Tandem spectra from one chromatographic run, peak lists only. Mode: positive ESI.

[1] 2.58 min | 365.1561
BEGIN PEAKS
116.0686 2
144.9807 2
148.0795 2
161.0603 2
169.1395 2
182.0855 3
207.0314 2
214.1183 2
233.0684 3
251.0864 2
336.1938 2
362.1849 2
363.1615 14
365.1555 100
END PEAKS

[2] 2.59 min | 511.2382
BEGIN PEAKS
137.0486 4
156.0700 3
234.1122 2
329.1826 2
349.1485 4
349.1841 42
350.1888 11
393.2077 2
400.0873 3
415.9986 3
494.2347 3
508.5226 5
509.1649 4
511.2366 100
END PEAKS

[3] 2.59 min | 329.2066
BEGIN PEAKS
87.0417 3
89.0590 91
90.0623 8
107.0705 3
133.0857 100
134.0886 8
177.1119 46
178.1152 5
195.1225 4
221.1402 8
239.1497 8
283.1762 8
327.2016 90
END PEAKS

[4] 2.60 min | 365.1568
BEGIN PEAKS
305.1580 13
306.1636 3
363.1627 100
365.1570 46
END PEAKS

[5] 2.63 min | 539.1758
BEGIN PEAKS
144.9385 2
283.0811 1
299.0792 2
401.0491 1
411.2999 2
419.2272 11
420.2309 2
437.2380 1
440.2586 3
459.2177 3
460.0077 2
525.2625 2
536.2858 2
539.1740 100
END PEAKS

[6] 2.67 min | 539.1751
BEGIN PEAKS
167.0190 2
236.9757 3
269.1662 2
293.1548 3
346.8911 3
377.1219 3
419.0835 3
419.2305 16
420.2228 3
437.2253 3
439.2353 3
517.8278 3
536.1641 3
539.1731 100
END PEAKS

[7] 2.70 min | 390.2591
BEGIN PEAKS
89.0593 35
90.0622 3
133.0857 39
134.0896 3
177.1116 21
205.0916 7
221.1384 5
265.1639 2
283.1752 3
327.2021 3
371.2273 100
372.2309 26
373.2326 5
388.2546 16
END PEAKS

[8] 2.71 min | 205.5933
BEGIN PEAKS
100.9920 4
126.0428 4
139.0535 24
145.0157 16
148.0568 15
159.0384 5
161.0646 54
162.0707 5
163.0269 24
174.0737 4
181.0378 12
183.0775 100
184.0815 10
189.0439 20
END PEAKS

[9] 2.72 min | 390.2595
BEGIN PEAKS
89.0590 36
133.0857 38
134.0888 4
177.1123 19
178.1160 2
205.0914 9
221.1381 5
265.1653 3
283.1761 4
327.2010 4
371.2276 100
372.2310 26
373.2333 4
388.2540 17
END PEAKS

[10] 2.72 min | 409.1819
BEGIN PEAKS
213.0785 3
349.1837 13
407.1889 100
409.1837 70
END PEAKS

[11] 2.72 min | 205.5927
BEGIN PEAKS
100.9898 6
111.9076 4
135.0483 4
139.0500 27
145.0173 6
148.0572 10
161.0664 82
162.0662 5
163.0271 36
181.0350 5
183.0773 100
184.0805 5
189.0430 19
END PEAKS

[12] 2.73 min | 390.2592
BEGIN PEAKS
89.0592 35
133.0854 34
134.0896 2
177.1122 18
205.0913 2
221.1378 5
283.1747 3
327.2001 3
371.2274 100
372.2309 24
373.2323 4
388.2539 13
END PEAKS

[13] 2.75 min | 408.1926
BEGIN PEAKS
349.1830 37
350.1890 5
408.1919 100
END PEAKS

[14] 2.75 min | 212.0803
BEGIN PEAKS
109.0293 8
118.9998 7
138.0353 7
139.0507 18
152.0044 7
152.0502 7
161.0598 27
163.0245 11
168.1028 7
177.9817 7
178.1187 6
183.0784 22
184.9686 6
212.0805 100
END PEAKS

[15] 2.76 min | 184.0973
BEGIN PEAKS
97.0551 5
106.0663 7
113.9624 7
114.9656 7
120.0834 7
124.0736 19
125.0767 5
138.0881 16
141.9355 7
143.9551 5
159.9454 7
161.9685 4
166.0880 23
184.0949 100
END PEAKS

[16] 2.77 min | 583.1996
BEGIN PEAKS
156.0092 7
241.9555 4
309.1574 4
313.1470 4
316.0233 4
463.2516 20
464.2172 4
481.2640 7
482.2656 4
483.2683 13
484.2778 5
558.0105 4
581.1735 5
583.1988 100
END PEAKS

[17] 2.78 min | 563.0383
BEGIN PEAKS
253.9906 3
271.0324 4
273.0238 2
293.0144 100
294.0129 13
295.0137 10
311.0262 5
481.2636 11
END PEAKS

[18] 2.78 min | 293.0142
BEGIN PEAKS
111.0040 6
120.0818 6
131.9732 3
140.9092 4
178.0607 4
214.0921 5
214.1452 3
233.0823 3
242.0517 4
246.1134 4
252.1297 7
271.0680 4
276.0664 5
293.0134 100
END PEAKS

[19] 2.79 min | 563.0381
BEGIN PEAKS
113.0558 2
271.0322 11
273.0204 3
293.0132 100
293.1382 3
294.0172 12
295.0103 10
311.0242 8
327.0240 3
345.0022 5
415.2526 8
475.1876 3
481.2559 5
482.2634 3
END PEAKS

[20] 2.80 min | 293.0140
BEGIN PEAKS
89.0603 8
136.0725 7
162.1057 8
177.1155 8
200.0913 8
214.1197 5
260.1360 10
293.0150 100
END PEAKS

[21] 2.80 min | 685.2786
BEGIN PEAKS
89.0592 10
133.0857 16
156.0114 6
177.1113 8
271.0323 6
415.2535 100
416.2574 21
417.2595 4
END PEAKS

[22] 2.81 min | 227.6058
BEGIN PEAKS
126.0429 7
139.0515 13
145.0177 18
148.0575 8
161.0646 55
163.0277 19
174.0731 7
181.0400 12
183.0793 39
189.0443 14
205.0917 100
206.0937 7
207.0536 53
225.0648 12
END PEAKS

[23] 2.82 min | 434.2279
BEGIN PEAKS
89.0592 29
133.0855 33
134.0889 3
177.1119 19
221.1380 7
227.1042 19
265.1636 3
309.1895 2
327.2020 3
371.2271 4
415.2537 100
416.2570 23
417.2588 6
432.2801 33
END PEAKS

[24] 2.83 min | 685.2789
BEGIN PEAKS
89.0594 15
133.0858 20
156.0110 11
177.1105 11
221.1378 3
227.1019 3
271.0297 5
327.2017 3
371.2238 4
415.2535 100
416.2555 21
417.2631 3
453.2060 3
END PEAKS

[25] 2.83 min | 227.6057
BEGIN PEAKS
126.0443 5
139.0532 14
145.0158 14
148.0572 6
161.0645 27
163.0277 19
174.0754 6
181.0394 11
183.0789 44
189.0432 14
196.0855 8
205.0914 100
207.0536 31
225.0622 6
END PEAKS

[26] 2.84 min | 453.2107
BEGIN PEAKS
393.2090 12
394.2113 2
451.2155 100
453.2121 26
END PEAKS

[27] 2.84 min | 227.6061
BEGIN PEAKS
126.0483 9
139.0503 7
145.0160 7
148.0592 7
161.0636 56
163.0284 19
174.0741 12
181.0406 11
183.0784 37
189.0412 13
205.0911 100
206.0903 7
207.0544 45
225.0653 12
END PEAKS

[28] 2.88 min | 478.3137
BEGIN PEAKS
87.0435 3
89.0592 45
133.0857 45
134.0894 3
177.1123 22
221.1376 7
265.1653 4
371.2263 3
415.2554 4
459.2803 100
460.2838 24
461.2844 5
476.3079 48
478.3126 3
END PEAKS

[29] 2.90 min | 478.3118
BEGIN PEAKS
89.0592 45
133.0855 47
134.0888 3
177.1120 22
221.1388 8
249.1173 24
265.1648 4
309.1908 3
415.2545 4
459.2804 100
460.2832 25
461.2844 5
476.3067 48
478.3115 3
END PEAKS

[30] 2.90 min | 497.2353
BEGIN PEAKS
86.0952 1
133.0825 1
233.0700 1
249.1164 1
277.1023 1
327.1656 1
347.1247 1
371.1465 1
388.0478 1
404.1233 1
457.9280 1
488.7311 1
495.2426 1
497.2343 100
END PEAKS

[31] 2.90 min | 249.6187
BEGIN PEAKS
145.0160 25
161.0653 33
163.0278 17
174.0749 6
181.0391 11
183.0783 27
189.0427 18
196.0860 11
205.0912 40
207.0536 40
219.0770 6
225.0667 8
227.1037 100
233.0708 31
END PEAKS

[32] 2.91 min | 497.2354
BEGIN PEAKS
437.2379 9
438.2495 2
495.2411 75
497.2378 100
END PEAKS

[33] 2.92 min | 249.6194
BEGIN PEAKS
139.0520 14
145.0161 11
148.0548 7
161.0653 35
163.0291 40
174.0704 14
181.0394 8
183.0779 27
189.0429 22
196.0842 9
205.0901 47
207.0542 58
227.1038 100
233.0699 42
END PEAKS

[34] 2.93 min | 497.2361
BEGIN PEAKS
437.2355 13
438.2385 2
495.2411 100
497.2367 29
END PEAKS

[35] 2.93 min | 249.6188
BEGIN PEAKS
139.0542 11
145.0177 14
161.0652 38
163.0279 28
174.0764 9
181.0391 11
183.0788 37
189.0447 13
205.0924 36
207.0518 38
225.0663 7
227.1046 100
228.1073 11
233.0670 25
END PEAKS

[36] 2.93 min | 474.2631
BEGIN PEAKS
87.0437 3
89.0590 35
103.0381 4
133.0855 36
177.1116 19
221.1378 6
265.1657 3
309.1917 2
371.2263 2
415.2531 3
459.2798 100
460.2841 14
END PEAKS

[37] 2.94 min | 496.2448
BEGIN PEAKS
393.2079 2
437.2362 48
438.2429 7
439.2443 3
494.1114 2
496.2435 100
END PEAKS

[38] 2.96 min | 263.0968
BEGIN PEAKS
84.0789 7
85.1042 7
126.0403 9
146.0363 6
154.9810 8
155.0496 18
168.0532 20
181.0656 8
183.0746 13
203.0731 24
219.0794 8
225.0908 16
253.0606 7
263.0970 100
END PEAKS

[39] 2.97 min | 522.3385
BEGIN PEAKS
89.0593 33
133.0855 37
134.0896 3
177.1122 21
221.1381 8
265.1646 5
271.1310 3
309.1905 3
459.2804 3
503.3066 100
504.3097 24
505.3105 5
520.3328 95
522.3399 5
END PEAKS

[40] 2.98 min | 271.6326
BEGIN PEAKS
139.0525 14
145.0171 10
161.0658 18
163.0278 28
183.0780 20
189.0422 24
196.0859 17
205.0910 20
207.0541 43
218.0988 15
227.1031 39
233.0695 31
249.1185 100
251.0794 34
END PEAKS

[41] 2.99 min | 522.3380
BEGIN PEAKS
87.0441 3
89.0592 42
133.0857 46
177.1120 22
221.1383 7
265.1648 4
271.1307 19
309.1899 3
459.2788 3
503.3062 100
504.3103 23
505.3105 5
520.3330 90
522.3376 5
END PEAKS

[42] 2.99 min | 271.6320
BEGIN PEAKS
145.0161 20
161.0647 26
163.0262 24
174.0724 20
183.0790 25
189.0429 16
196.0856 15
205.0898 22
207.0548 47
218.0983 16
227.1031 35
233.0695 29
249.1182 100
251.0816 42
END PEAKS

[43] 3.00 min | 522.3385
BEGIN PEAKS
87.0433 3
89.0593 45
133.0857 48
134.0888 3
177.1118 21
221.1381 8
265.1660 5
271.1304 8
309.1903 4
503.3062 100
504.3097 23
505.3131 6
520.3329 95
522.3394 5
END PEAKS

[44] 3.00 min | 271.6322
BEGIN PEAKS
145.0171 15
161.0659 17
163.0275 18
181.0356 8
183.0780 24
189.0424 18
196.0843 11
205.0911 14
207.0539 27
218.0981 13
227.1046 34
233.0682 36
249.1172 100
251.0800 44
END PEAKS

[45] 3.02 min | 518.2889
BEGIN PEAKS
87.0438 4
89.0591 45
103.0385 5
131.0697 2
133.0855 44
134.0882 2
177.1117 22
221.1380 6
265.1634 3
309.1913 3
353.2173 2
459.2796 2
503.3059 100
504.3081 15
END PEAKS

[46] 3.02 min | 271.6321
BEGIN PEAKS
89.0590 16
145.0142 23
161.0636 30
163.0294 22
174.0716 19
181.0386 14
183.0794 31
189.0418 35
205.0972 12
207.0551 44
227.1040 38
233.0728 41
249.1174 100
251.0813 71
END PEAKS

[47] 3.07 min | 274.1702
BEGIN PEAKS
80.0534 24
87.0451 5
89.0592 100
102.0668 20
111.0720 8
124.0798 18
131.0688 8
133.0855 84
134.0878 10
146.0928 6
155.1003 16
168.1058 6
177.1086 19
221.1401 10
END PEAKS

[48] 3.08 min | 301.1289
BEGIN PEAKS
89.0593 52
138.0325 40
147.0376 84
160.0482 54
179.0065 13
182.0590 65
202.9998 13
204.0707 54
205.0161 25
226.0883 31
249.0397 17
257.1033 15
293.0684 31
301.1298 100
END PEAKS

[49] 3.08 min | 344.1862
BEGIN PEAKS
137.0565 3
143.0505 15
151.0761 7
175.0749 18
177.0812 12
192.1014 100
193.1042 11
242.1311 4
266.0974 4
293.1401 17
301.1281 4
301.1488 4
313.1357 10
344.1855 93
END PEAKS

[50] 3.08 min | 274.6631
BEGIN PEAKS
80.0536 31
88.0734 5
89.0590 91
99.0485 7
102.0671 18
108.0771 5
124.0800 15
133.0857 100
142.0914 4
146.0926 7
151.0937 6
155.0985 19
177.1130 23
178.1146 6
END PEAKS

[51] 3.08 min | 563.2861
BEGIN PEAKS
87.0435 3
89.0592 41
133.0856 45
134.0893 3
177.1119 20
178.1149 2
221.1385 6
265.1653 4
293.1441 3
309.1894 4
503.3055 2
547.3326 100
548.3356 25
549.3384 4
END PEAKS

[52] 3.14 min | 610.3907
BEGIN PEAKS
89.0593 21
133.0855 23
177.1120 11
221.1379 4
265.1640 2
315.1567 2
591.3590 46
592.3611 13
593.3637 3
608.3853 100
610.3904 7
END PEAKS

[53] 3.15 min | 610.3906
BEGIN PEAKS
87.0438 2
89.0593 25
133.0858 28
134.0892 2
177.1118 11
221.1383 2
265.1643 2
591.3589 45
592.3618 13
593.3645 3
608.3853 100
610.3911 6
END PEAKS

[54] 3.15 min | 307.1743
BEGIN PEAKS
80.0512 6
89.0598 100
133.0854 66
144.0751 59
164.0697 22
166.0905 55
173.0767 8
175.0981 6
177.1141 25
188.1064 27
193.0569 5
199.1238 6
283.1729 5
305.1509 8
END PEAKS

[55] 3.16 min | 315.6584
BEGIN PEAKS
89.0587 9
145.0182 7
161.0653 6
163.0269 6
183.0773 6
196.0859 8
207.0529 16
218.0994 6
233.0691 12
240.1125 6
251.0798 13
277.0983 7
293.1445 21
315.6586 100
END PEAKS

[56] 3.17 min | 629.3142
BEGIN PEAKS
315.1614 2
569.3123 12
570.3177 4
627.3203 100
629.3165 53
END PEAKS

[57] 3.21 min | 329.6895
BEGIN PEAKS
89.0592 100
90.0630 7
133.0856 56
134.0898 6
144.0765 57
166.0894 53
177.1117 23
188.1026 31
210.1158 15
221.1377 10
232.1296 8
254.1425 3
283.1766 6
329.6880 5
END PEAKS

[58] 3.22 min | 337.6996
BEGIN PEAKS
89.0586 100
133.0872 50
144.0773 44
166.0894 79
188.1039 36
189.0440 23
196.0846 24
207.0545 25
210.1162 24
233.0695 28
251.0802 40
277.0928 29
315.1559 55
329.1879 32
END PEAKS

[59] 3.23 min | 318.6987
BEGIN PEAKS
80.0539 19
87.0433 5
89.0591 100
90.0622 5
102.0673 29
111.0732 7
124.0804 23
133.0858 95
134.0882 5
146.0943 9
155.0993 31
177.1119 45
199.1251 5
221.1383 7
END PEAKS

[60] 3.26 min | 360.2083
BEGIN PEAKS
89.0598 81
133.0856 100
144.0771 46
145.0150 12
163.0298 12
166.0907 78
177.1134 19
188.1039 55
210.1167 44
251.0822 13
277.0972 13
337.1709 19
351.2014 28
351.7004 27
END PEAKS

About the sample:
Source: Homo sapiens
Mass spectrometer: maXis
Study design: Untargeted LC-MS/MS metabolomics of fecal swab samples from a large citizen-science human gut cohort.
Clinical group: unhealthy (not otherwise specified)
Material: feces
Extract: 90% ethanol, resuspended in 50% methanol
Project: AmericanGut3K dataset
Tags: Fecal
